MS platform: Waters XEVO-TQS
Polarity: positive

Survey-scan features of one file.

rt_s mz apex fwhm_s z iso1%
927 305.372 1.2e6 16 - -
930 178.550 3.8e6 19 - -
936 178.678 5.8e6 28 - -
936 178.614 4.8e6 16 - -
936 162.161 3.3e6 28 - -
940 178.998 6.6e6 60 - -
940 359.146 3.6e6 16 - -
943 162.097 4.0e6 19 - -
943 278.677 3.4e6 22 - -
946 279.189 4.2e6 25 - -
946 332.643 4.1e6 28 - -
946 161.841 3.6e6 41 - -
949 337.060 4.3e6 38 - -
952 155.118 6.2e6 196 - -
952 181.367 5.7e6 70 - -
955 279.125 4.9e6 28 - -
955 224.133 3.5e6 16 - -
959 155.182 6.2e6 57 - -
959 158.319 6.0e6 89 - -
959 202.238 5.0e6 38 - -
959 336.868 4.2e6 35 - -
959 312.030 4.2e6 32 - -
962 223.365 4.4e6 41 - -
962 251.725 4.4e6 13 - -
962 278.997 4.3e6 44 - -
962 121.570 3.6e6 25 - -
965 185.529 7.3e6 202 - -
965 119.778 7.2e6 247 - -
965 348.967 5.5e6 19 - -
965 348.071 5.0e6 25 - -
965 140.393 4.9e6 41 - -
965 203.006 4.7e6 28 - -
965 311.774 4.7e6 35 - -
968 349.799 5.9e6 82 - -
968 278.933 5.7e6 51 - -
968 105.180 5.5e6 111 - -
968 186.745 4.6e6 22 - -
968 346.470 4.6e6 22 - -
968 336.932 4.2e6 41 - -
968 348.135 4.1e6 44 - -
